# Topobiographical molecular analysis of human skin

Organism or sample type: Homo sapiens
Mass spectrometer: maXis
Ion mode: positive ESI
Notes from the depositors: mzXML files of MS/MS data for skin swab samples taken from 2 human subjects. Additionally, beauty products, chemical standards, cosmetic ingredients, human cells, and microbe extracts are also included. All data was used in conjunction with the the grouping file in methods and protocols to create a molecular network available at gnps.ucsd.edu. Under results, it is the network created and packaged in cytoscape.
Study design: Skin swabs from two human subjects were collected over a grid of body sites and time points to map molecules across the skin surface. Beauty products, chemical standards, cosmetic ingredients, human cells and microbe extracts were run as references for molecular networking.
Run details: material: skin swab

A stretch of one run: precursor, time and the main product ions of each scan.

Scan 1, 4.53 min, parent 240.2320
240.231:999 163.077:291 105.034:192 159.009:73 200.088:73 220.991:71 204.068:68 187.135:65 227.068:59 109.029:56 158.949:56 219.092:56 227.122:56 164.081:54

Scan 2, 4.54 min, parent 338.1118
338.109:999 173.097:692 249.079:213 160.989:196 234.047:188 278.020:188 303.144:188 321.187:188 112.994:179 115.056:179 215.070:179 178.071:171 208.121:171 305.169:171 235.115:162

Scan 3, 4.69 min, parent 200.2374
200.237:999 158.964:146 129.052:61 109.099:58 127.962:58 156.097:58 160.988:58

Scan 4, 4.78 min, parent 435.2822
433.149:999 433.260:337 289.074:227 327.054:146 345.058:138 329.060:110 432.288:110 262.139:106 349.146:102 374.048:102 183.030:97 231.034:97 268.049:97 433.210:97 175.079:93 233.082:93 307.160:93 328.076:93 375.112:93 385.099:93 285.036:89 358.036:89 373.050:89 94.075:85 183.008:85 206.932:85 243.060:85 271.054:85

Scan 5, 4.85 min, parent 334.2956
332.315:999 149.058:657 105.034:349 297.202:259 150.063:251 123.081:217 334.291:196 87.943:182 279.227:182 316.279:175 163.069:168 173.113:161 117.069:154 185.082:154 115.053:147 219.115:147 324.162:147 319.163:133 270.272:105

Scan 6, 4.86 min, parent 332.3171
332.314:999 149.061:550 98.984:109 105.030:75 279.233:75 277.211:61 155.100:58 224.096:53 207.175:51 269.859:51 270.140:51 270.277:51 106.037:49 150.063:49 207.934:49 263.160:49 115.058:46 127.115:46 176.068:46 223.071:46 256.106:46 281.261:46 287.241:46 289.215:46 330.182:46 173.115:44 316.288:44 174.990:41

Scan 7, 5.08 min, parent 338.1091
338.108:999 293.122:320 297.062:320 263.086:240 207.098:220 278.948:220 299.011:220 250.156:210 335.227:210 218.004:200 162.103:190 304.197:190

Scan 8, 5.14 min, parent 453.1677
453.168:999 342.664:114 279.244:102 451.323:98 217.201:90 273.132:90 128.029:86 207.095:82 261.151:82 331.191:82 247.162:78 301.026:78 398.190:78 169.165:74 451.224:67 209.120:59 419.338:51

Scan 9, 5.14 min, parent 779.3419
437.193:999 438.199:340 268.262:139 365.135:94 440.202:57 185.136:52 276.087:52 371.322:52 436.876:50 261.145:48 565.113:48 717.282:48 281.034:46 303.121:46 318.212:46 393.333:46 434.175:46 439.197:44 719.157:44 159.127:42 243.112:42 572.301:42 769.531:42 157.105:40 222.122:40 258.130:40 453.165:38 365.188:27

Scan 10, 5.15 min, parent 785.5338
268.263:999 371.326:814 269.266:222 372.329:178 373.334:49 211.205:29 437.187:22

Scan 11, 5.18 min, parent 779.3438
437.193:999 438.197:378 365.132:170 437.254:94 696.036:66 365.101:61 336.221:58 119.087:56 213.112:56 251.037:56 107.049:53 165.109:53 191.113:53 299.156:53 467.231:53 367.095:51 189.126:48 319.195:48 321.191:48 337.139:48 439.199:48 456.995:48 668.194:48 683.021:48

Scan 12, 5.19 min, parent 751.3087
437.193:999 438.194:236 439.212:140 749.379:102 454.860:93 336.254:78 287.207:74 379.274:74 748.014:74 425.252:71 399.238:62 441.282:62 675.802:62 133.081:59 188.006:59 280.195:59 325.093:59 372.943:59 450.672:59 337.099:53

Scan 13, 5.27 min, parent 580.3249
337.104:999 338.109:216 335.219:116 578.341:68 336.218:63 543.025:63 267.155:61 177.114:58 427.103:56 529.356:56 250.234:53 335.121:51 335.175:51 482.157:51 520.302:51 339.107:49 340.114:49 358.194:49 144.115:46 269.154:46 361.192:46 425.937:46 578.285:46 266.208:44 337.227:41 542.374:41 577.314:32

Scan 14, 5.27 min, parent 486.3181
244.226:999 266.208:268 245.234:230 245.151:149 227.202:145 245.084:92 267.207:92 271.121:88 279.177:84 304.159:84 337.100:84 132.042:80 246.242:80 295.040:80 211.059:77 296.216:77 370.260:77 244.099:73 333.216:73 435.256:73 226.214:61 243.096:50

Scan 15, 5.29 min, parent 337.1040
337.104:999 335.226:138 335.184:68 187.952:60 257.115:53 279.055:53 291.934:53 236.007:48 122.073:46 281.204:46

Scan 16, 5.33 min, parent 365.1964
365.193:999 345.260:536 109.097:512 152.099:512 325.818:512 305.020:487

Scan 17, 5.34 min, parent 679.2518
365.135:999 337.105:700 366.138:252 338.108:166 549.326:70 339.112:68 365.189:66 367.140:62 528.319:50 95.082:48 267.088:48 296.839:48 139.034:46 301.179:46 314.111:46 569.167:46 618.719:44 219.048:42 363.952:42 661.377:42 150.068:40 280.855:40 313.182:40 367.008:40 399.254:40 641.405:40 213.862:38 215.053:38

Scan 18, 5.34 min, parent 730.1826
434.076:999 416.066:749 417.069:304 435.080:221 179.002:206 149.060:181 105.034:145 312.033:138 413.273:130 371.078:116 105.071:112 197.010:98 158.068:94 300.216:94 323.086:94 434.142:94 207.121:90 177.101:87 199.156:87 150.060:83 198.021:83 161.994:80 328.058:80 726.560:80 407.047:76 206.001:72 302.065:72 310.049:72

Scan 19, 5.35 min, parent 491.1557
334.096:999 149.059:207 475.105:182 105.034:125 335.100:107 476.111:67 336.089:64 267.051:42 372.083:40 389.092:39 371.078:34 249.041:22 106.036:21

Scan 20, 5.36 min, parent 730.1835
434.075:999 416.067:596 149.059:384 435.078:283 197.014:272 417.065:188 105.034:185 179.002:139 436.077:131 730.190:120 160.992:103 213.115:98 727.472:98 385.225:76 309.036:71 587.637:68 91.054:65 150.066:65 238.033:65 265.137:63 312.035:63 354.120:63 436.290:63 124.988:60 216.021:60 217.019:60 390.743:60 413.271:60

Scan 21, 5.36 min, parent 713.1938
399.074:999 417.084:441 400.082:219 179.003:178 149.058:161 105.035:139 267.058:132 197.012:112 371.081:97 198.021:93 285.065:88 419.088:85 271.052:71 160.993:66 167.051:61 225.077:58 401.074:56 401.707:56 399.233:54 149.137:51 337.102:51 383.997:51 401.239:51 417.031:51 545.716:51 212.135:49 245.047:49 98.975:46

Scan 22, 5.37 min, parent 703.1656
407.055:999 389.048:395 409.051:367 411.052:284 105.032:280 179.000:237 408.063:221 184.067:162 197.012:138 391.034:134 160.995:130 215.029:130 385.096:130 149.058:118 181.103:95 703.159:95 150.058:91 249.049:91 503.698:91 159.115:87 406.229:87 107.092:83 165.122:83 201.040:83 203.123:83 267.057:83 298.881:83 391.982:83

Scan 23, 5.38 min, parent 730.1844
434.075:999 416.064:822 149.060:366 417.069:235 435.077:231 178.998:170 247.128:138 215.021:135 730.181:129 349.031:122 475.113:106 419.069:103 418.071:96 105.037:80 386.256:80 91.052:77 239.059:77 242.121:77 284.079:77 321.219:77 197.004:74 465.304:74 145.095:71 275.057:71 414.180:71 555.391:71 167.087:67 312.029:67

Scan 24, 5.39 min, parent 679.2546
365.136:999 337.104:573 366.143:215 338.111:121 339.112:121 385.186:106 95.090:78 388.953:78 205.157:75 133.060:72 226.963:72 159.994:68 163.076:68 263.086:65 305.225:65 488.351:65 167.985:62 490.229:62 341.216:59 350.962:59 368.143:59 505.301:59 643.398:59 367.155:44

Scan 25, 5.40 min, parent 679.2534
365.135:999 337.103:773 366.139:340 338.109:216 339.115:93 117.069:86 122.084:86 366.193:86 459.306:82 143.088:79 211.146:79 405.652:79 316.123:76 396.661:72 173.092:69 197.090:69 211.166:65 261.103:65 299.125:65 303.193:65 337.195:65 363.217:65 664.418:65 677.378:55 677.434:55

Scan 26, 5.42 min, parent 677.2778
365.134:999 337.107:439 366.139:135 338.106:132 559.094:99 634.796:91 348.159:88 570.229:88 256.876:84 675.406:84 171.102:80 298.369:80 317.216:80 323.164:80 254.140:77 256.157:77 469.335:77 564.579:77 633.379:77 150.062:73 155.068:73 330.012:73 419.076:73 510.741:73 675.347:73 105.071:70 137.097:70 189.123:70

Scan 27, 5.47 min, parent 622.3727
365.135:999 366.137:409 337.107:155 562.348:101 365.225:95 579.310:78 364.446:69 281.181:60 367.128:60 297.158:58 369.232:58 121.096:55 204.088:55 229.119:55 308.146:55 323.168:55 327.092:55 335.143:55 367.239:55 571.379:55 584.201:55 620.397:52 620.357:40 620.288:37

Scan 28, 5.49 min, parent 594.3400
337.105:999 311.127:405 338.108:268 339.113:118 335.220:112 312.126:60 329.132:49 337.232:47 227.134:42 327.100:42 335.132:42 282.206:41 157.102:39 245.137:39 289.169:37 535.219:37 199.105:36 289.140:36 428.136:36 187.092:34 328.105:34 394.225:34 427.141:34 287.147:32 311.232:32 319.092:32 319.913:32 338.164:32

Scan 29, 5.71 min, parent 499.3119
499.308:999 252.133:123 261.108:120 266.111:103 149.086:86 232.135:83 474.566:80 411.165:73 159.080:70 164.078:70 184.072:70 224.109:70 334.208:70 168.024:66 177.099:66 337.108:66 369.244:66 185.112:63 196.093:63 261.045:63 310.139:63 357.213:63 378.887:63 394.241:63 439.653:63 462.294:63 481.292:56

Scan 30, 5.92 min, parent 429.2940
429.289:999 399.107:120 105.032:101 196.089:98 408.207:83 141.090:77 378.307:70 299.138:67 406.870:67 138.977:64 423.172:64 427.104:64 359.019:61 138.088:58 183.112:58 405.159:58 182.115:49 323.307:43

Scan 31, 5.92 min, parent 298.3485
298.346:999 257.245:157 229.115:96 118.073:84 135.116:84 186.228:84 209.190:84 238.973:84 197.157:80 281.188:80 281.041:77 151.147:73 216.934:73 279.231:73 275.257:65

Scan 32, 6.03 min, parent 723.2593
381.110:999 382.115:246 383.110:228 163.079:62 384.118:56 541.770:52 705.794:52 365.141:48 333.369:46 345.241:46 527.674:46 553.195:46 648.018:46 453.305:44 258.175:42 460.308:42 484.229:42 145.086:40 203.072:40 258.971:40 550.664:40 720.416:40 177.109:38 221.035:38 366.136:38 499.059:38 549.106:38 675.481:38

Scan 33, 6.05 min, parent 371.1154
105.033:999 163.075:819 371.114:330 309.100:144 368.147:111 257.010:82 179.001:78 237.004:78 106.035:75 369.113:75 132.969:72 164.079:72 177.083:72 354.339:72 209.017:69 317.290:69 353.162:69 277.082:65 310.096:65 312.102:65 334.015:65 163.984:62 247.009:62 310.310:62 312.060:59 253.013:49

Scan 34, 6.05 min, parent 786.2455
444.098:999 462.106:588 445.096:301 463.105:287 163.072:227 340.070:205 786.248:195 105.032:170 365.133:128 446.098:117 197.014:106 399.107:103 380.212:92 256.048:89 123.042:85 366.138:85 389.137:85 464.090:85 179.003:81 153.098:78 207.035:78 241.036:78 160.992:74 341.085:74 359.066:74 433.053:74 445.285:74 297.840:71

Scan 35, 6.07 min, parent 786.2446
462.105:999 444.094:813 445.098:357 163.078:285 463.112:266 105.033:198 340.072:140 197.010:137 476.122:125 381.103:106 383.211:106 786.243:106 464.109:95 217.025:91 403.177:91 696.230:91 101.948:87 215.024:87 316.034:87 275.055:84 241.036:80 164.076:76 179.000:76 191.055:76 207.112:76 399.934:76 424.162:76 224.049:72

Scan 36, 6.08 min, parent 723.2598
381.109:999 382.112:273 383.108:109 365.134:47 406.954:34 265.157:30 427.111:29 318.183:28 366.139:28 133.089:27 596.388:27 377.223:25 384.157:25 225.086:24 379.155:23 384.118:23 384.207:23 435.024:23 481.259:23 522.231:23 562.073:23 707.465:23 161.004:22 313.178:22 349.232:22 369.985:22 381.061:22 378.889:21

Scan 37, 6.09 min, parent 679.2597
365.134:999 337.105:249 366.139:149 338.104:137 507.753:85 319.191:82 163.073:79 336.217:76 187.029:73 421.223:67 215.025:64 439.519:64 676.474:64 155.110:61 337.148:61 480.230:61 412.916:58

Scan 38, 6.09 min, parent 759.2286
421.233:999 435.085:233 365.138:225 417.080:164 759.223:121 321.147:116 197.011:104 422.229:104 444.097:95 105.034:85 179.003:85 399.245:85 160.992:83 437.086:78 382.106:74 401.251:71 419.072:57 432.796:57 163.076:52 288.249:52 307.197:52 524.000:52 640.917:52 657.680:52 700.407:52 141.086:50 261.087:50 319.046:50

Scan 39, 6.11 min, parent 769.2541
427.104:999 445.113:370 422.238:313 421.230:295 423.236:252 428.111:242 365.132:206 366.139:199 424.243:160 446.119:142 105.032:139 160.988:100 281.148:100 423.090:100 406.144:92 301.105:85 178.998:82 184.106:82 99.082:78 125.094:78 225.005:78 381.884:78 179.040:75 233.995:75 319.202:75 426.093:75 429.093:75 163.072:71

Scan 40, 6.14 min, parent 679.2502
365.135:999 337.106:329 366.136:203 338.110:131 474.141:45 367.138:41 275.899:39 339.051:37 439.285:37 579.999:37 175.096:34 192.934:34 502.195:34 520.184:34 147.111:33 182.097:33 242.025:33 257.189:33 277.158:33 567.796:33 676.484:33 113.108:31 241.144:31 337.165:31 343.920:31 590.493:31 660.446:31 662.036:31

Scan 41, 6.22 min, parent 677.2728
365.134:999 366.132:188 337.101:148 674.288:84 338.108:70 127.037:66 335.121:66 255.232:54 97.011:52 350.187:52 477.281:52 105.035:49 267.064:49 437.965:47 520.860:47 629.138:47 139.048:45 306.838:45 367.141:45 371.232:45 544.170:45 675.501:45

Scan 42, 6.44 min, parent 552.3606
552.358:999 465.246:504 544.370:230 286.797:221 233.072:212 287.136:212 370.812:212 520.488:212 188.102:203 336.251:203 354.228:203 111.083:194 234.099:186 244.938:186 303.148:186 360.256:186 142.058:177 345.175:177 378.818:177 520.856:177 526.990:177 140.079:168 158.078:168 170.092:168 258.041:168 269.236:168 288.152:168 453.983:168

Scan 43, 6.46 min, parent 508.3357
429.319:999 508.333:837 430.324:369 408.335:243 133.085:176 407.334:176 485.804:171 199.131:153 425.359:144 483.828:126 240.145:121 409.336:121 427.790:113 124.081:104 171.060:104 201.164:99 242.871:99 155.068:95 177.109:95 221.145:95 265.159:95 207.095:90 257.250:90 309.185:90 501.830:90 188.924:86 251.085:86 310.825:86

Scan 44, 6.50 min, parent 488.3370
477.340:999 488.336:848 479.820:608 480.310:526 479.323:518 485.852:511 477.847:503 486.356:413 478.343:391 485.352:391 177.113:376 476.844:368 133.085:300 407.338:300 478.835:270 384.728:255 188.104:218 199.128:203 232.130:195 254.145:195 316.218:188 384.234:188 396.244:188 339.722:180 364.221:180 360.248:173 457.765:173 166.091:165

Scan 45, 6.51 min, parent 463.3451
454.828:999 463.340:984 455.330:860 457.305:718 455.830:363 457.807:219 373.210:129 362.220:114 370.743:114 221.137:109 254.146:102 301.273:102 313.745:99 371.241:99 446.319:97 178.116:89 265.159:87 377.213:87 257.247:75 177.106:72 335.787:72 111.117:70 291.733:70 446.839:70 455.390:70 155.100:67 175.100:67 133.093:65

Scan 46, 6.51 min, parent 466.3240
457.308:999 466.324:731 455.833:528 454.830:524 463.341:436 455.332:417 457.808:314 464.302:218 133.085:157 177.109:157 458.323:142 373.208:134 459.284:134 463.839:126 463.303:115 218.104:111 295.689:111 232.120:107 257.245:107 451.370:107 102.069:100 120.078:100 252.169:100 336.761:100 371.741:100 373.750:96 454.919:96 454.966:96

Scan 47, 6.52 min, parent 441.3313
432.816:999 433.317:656 435.292:656 441.325:481 435.794:356 340.207:334 439.831:159 433.820:153 257.245:144 221.139:134 422.347:134 424.303:131 177.109:119 439.372:94 340.704:91 351.202:91 383.678:84 209.957:81 166.089:78 379.801:78 275.179:75 348.722:75 417.051:75 254.143:72 351.700:72 434.811:72 117.088:69 289.686:69

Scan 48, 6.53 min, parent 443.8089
435.293:999 443.806:765 432.815:609 433.317:559 435.794:370 441.323:312 351.200:299 441.830:260 340.208:205 433.814:200 177.112:172 352.202:125 436.298:125 424.312:112 340.704:101 232.127:99 349.221:99 348.721:96 436.793:88 169.195:86 257.240:86 295.703:81 124.080:78 146.088:68 336.254:68 261.202:65 233.132:62 316.996:62

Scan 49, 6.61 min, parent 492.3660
492.363:999 483.851:797 484.351:404 257.245:388 133.083:368 384.231:336 486.822:331 484.854:310 392.750:248 486.325:223 298.166:217 327.211:207 451.369:171 385.237:135 483.762:135 395.226:129 111.117:124 175.096:124 89.060:119 367.240:119 394.786:119 351.185:114 419.226:114 490.322:114 149.132:109 169.192:109 177.111:109 213.219:109

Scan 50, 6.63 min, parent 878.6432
878.639:999 781.535:199 782.533:106 861.608:98 778.584:84 624.861:82 271.262:65 871.061:65 689.818:63 683.639:60 571.431:57 668.565:57 117.093:52 757.434:52 783.523:52 797.579:52 133.085:49 862.615:46 795.404:38

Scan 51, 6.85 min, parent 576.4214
576.415:999 257.176:176 337.099:144 574.372:107 338.120:102 481.761:98 415.867:93 551.294:93 229.143:88 353.245:88 495.213:79 239.240:70 301.197:65
